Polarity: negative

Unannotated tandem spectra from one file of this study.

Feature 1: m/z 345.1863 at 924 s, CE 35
- m/z: 113.033 Int.: 50
- m/z: 129.029 Int.: 14
- m/z: 157.027 Int.: 29
- m/z: 164.909 Int.: 17
- m/z: 277.027 Int.: 23
- m/z: 278.020 Int.: 14
- m/z: 285.159 Int.: 14
- m/z: 287.003 Int.: 18
- m/z: 308.935 Int.: 13
- m/z: 327.173 Int.: 100

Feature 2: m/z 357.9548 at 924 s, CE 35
- m/z: 321.974 Int.: 100
- m/z: 322.977 Int.: 11

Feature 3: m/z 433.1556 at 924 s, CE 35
- m/z: 197.097 Int.: 9
- m/z: 253.060 Int.: 12
- m/z: 371.149 Int.: 7
- m/z: 389.161 Int.: 5
- m/z: 415.142 Int.: 100
- m/z: 416.146 Int.: 18

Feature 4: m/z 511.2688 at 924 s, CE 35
- m/z: 175.044 Int.: 6
- m/z: 193.056 Int.: 56
- m/z: 276.029 Int.: 38
- m/z: 335.220 Int.: 59
- m/z: 336.224 Int.: 9
- m/z: 432.122 Int.: 100
- m/z: 443.957 Int.: 8
- m/z: 451.241 Int.: 7
- m/z: 493.256 Int.: 79
- m/z: 494.259 Int.: 16

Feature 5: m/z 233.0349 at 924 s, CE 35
- m/z: 79.965 Int.: 14
- m/z: 153.070 Int.: 8
- m/z: 218.010 Int.: 100
- m/z: 219.013 Int.: 7

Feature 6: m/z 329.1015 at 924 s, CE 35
- m/z: 85.037 Int.: 5
- m/z: 95.023 Int.: 9
- m/z: 113.035 Int.: 100
- m/z: 175.041 Int.: 55
- m/z: 240.032 Int.: 14
- m/z: 249.101 Int.: 4
- m/z: 281.141 Int.: 13
- m/z: 311.090 Int.: 6

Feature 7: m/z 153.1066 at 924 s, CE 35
- m/z: 59.019 Int.: 20
- m/z: 83.058 Int.: 16
- m/z: 109.039 Int.: 13
- m/z: 110.017 Int.: 32
- m/z: 110.047 Int.: 13
- m/z: 111.025 Int.: 100
- m/z: 111.092 Int.: 16
- m/z: 124.064 Int.: 15
- m/z: 135.094 Int.: 26
- m/z: 138.045 Int.: 25

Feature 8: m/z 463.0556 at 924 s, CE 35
- m/z: 287.023 Int.: 100
- m/z: 288.026 Int.: 8
- m/z: 383.098 Int.: 8

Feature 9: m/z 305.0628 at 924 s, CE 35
- m/z: 174.973 Int.: 9
- m/z: 225.098 Int.: 100
- m/z: 226.102 Int.: 9

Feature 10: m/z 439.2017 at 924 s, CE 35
- m/z: 175.041 Int.: 47
- m/z: 197.100 Int.: 26
- m/z: 219.084 Int.: 64
- m/z: 219.159 Int.: 59
- m/z: 263.116 Int.: 19
- m/z: 263.153 Int.: 100
- m/z: 264.157 Int.: 15
- m/z: 276.026 Int.: 13
- m/z: 377.194 Int.: 26
- m/z: 421.189 Int.: 70

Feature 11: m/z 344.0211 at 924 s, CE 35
- m/z: 276.027 Int.: 100
- m/z: 277.030 Int.: 8
- m/z: 298.011 Int.: 68
- m/z: 299.014 Int.: 6

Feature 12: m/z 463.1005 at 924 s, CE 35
- m/z: 287.052 Int.: 100
- m/z: 288.055 Int.: 9
- m/z: 383.136 Int.: 8

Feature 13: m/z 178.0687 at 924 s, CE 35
- m/z: 133.960 Int.: 100

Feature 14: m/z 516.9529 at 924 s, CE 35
- m/z: 187.007 Int.: 17
- m/z: 294.974 Int.: 5
- m/z: 306.956 Int.: 58
- m/z: 341.029 Int.: 7
- m/z: 396.787 Int.: 13
- m/z: 397.003 Int.: 100
- m/z: 398.006 Int.: 13
- m/z: 448.868 Int.: 4
- m/z: 448.945 Int.: 4

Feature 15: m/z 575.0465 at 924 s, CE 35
- m/z: 181.040 Int.: 7
- m/z: 196.065 Int.: 16
- m/z: 276.029 Int.: 100
- m/z: 277.033 Int.: 7

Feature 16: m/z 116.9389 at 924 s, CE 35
- m/z: 59.018 Int.: 11
- m/z: 71.056 Int.: 13
- m/z: 73.036 Int.: 100
- m/z: 74.031 Int.: 31
- m/z: 87.052 Int.: 4
- m/z: 98.033 Int.: 11
- m/z: 99.017 Int.: 31

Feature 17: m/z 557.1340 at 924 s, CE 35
- m/z: 381.101 Int.: 100
- m/z: 382.104 Int.: 14
- m/z: 477.176 Int.: 65
- m/z: 478.179 Int.: 13
- m/z: 488.768 Int.: 7

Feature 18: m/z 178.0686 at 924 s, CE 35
- m/z: 134.094 Int.: 100

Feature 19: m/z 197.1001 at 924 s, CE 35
- m/z: 135.094 Int.: 22
- m/z: 153.106 Int.: 56
- m/z: 179.088 Int.: 9
- m/z: 181.037 Int.: 100
- m/z: 182.041 Int.: 18

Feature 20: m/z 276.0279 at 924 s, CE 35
- m/z: 196.074 Int.: 100

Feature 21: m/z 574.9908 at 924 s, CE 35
- m/z: 181.020 Int.: 7
- m/z: 196.043 Int.: 17
- m/z: 276.000 Int.: 100
- m/z: 277.003 Int.: 6

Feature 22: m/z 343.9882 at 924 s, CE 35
- m/z: 276.000 Int.: 100
- m/z: 277.003 Int.: 10
- m/z: 285.051 Int.: 5
- m/z: 297.982 Int.: 69
- m/z: 298.985 Int.: 7

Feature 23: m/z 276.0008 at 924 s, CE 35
- m/z: 196.017 Int.: 100

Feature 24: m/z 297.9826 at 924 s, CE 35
- m/z: 178.033 Int.: 16
- m/z: 194.028 Int.: 9
- m/z: 195.036 Int.: 69
- m/z: 196.039 Int.: 4
- m/z: 234.020 Int.: 32
- m/z: 250.987 Int.: 100
- m/z: 251.991 Int.: 8
- m/z: 253.016 Int.: 6

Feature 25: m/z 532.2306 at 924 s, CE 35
- m/z: 233.118 Int.: 16
- m/z: 251.128 Int.: 19
- m/z: 298.104 Int.: 14
- m/z: 315.159 Int.: 57
- m/z: 316.163 Int.: 9
- m/z: 333.170 Int.: 100
- m/z: 334.173 Int.: 13
- m/z: 473.178 Int.: 6
- m/z: 514.219 Int.: 81
- m/z: 515.223 Int.: 13

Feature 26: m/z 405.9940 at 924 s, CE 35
- m/z: 359.983 Int.: 100
- m/z: 360.987 Int.: 11

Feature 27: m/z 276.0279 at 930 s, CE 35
- m/z: 195.999 Int.: 100

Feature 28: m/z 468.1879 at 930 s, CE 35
- m/z: 175.024 Int.: 17
- m/z: 219.063 Int.: 5
- m/z: 252.008 Int.: 31
- m/z: 271.027 Int.: 14
- m/z: 292.155 Int.: 100
- m/z: 293.138 Int.: 5
- m/z: 293.158 Int.: 13
- m/z: 311.098 Int.: 7
- m/z: 401.147 Int.: 5
- m/z: 401.181 Int.: 8

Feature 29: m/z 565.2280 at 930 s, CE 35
- m/z: 294.974 Int.: 11
- m/z: 321.207 Int.: 10
- m/z: 389.089 Int.: 9
- m/z: 389.195 Int.: 22
- m/z: 445.178 Int.: 4
- m/z: 497.239 Int.: 100
- m/z: 498.242 Int.: 18
- m/z: 519.220 Int.: 7

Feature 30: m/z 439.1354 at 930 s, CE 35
- m/z: 153.092 Int.: 5
- m/z: 197.081 Int.: 45
- m/z: 219.063 Int.: 100
- m/z: 220.067 Int.: 7
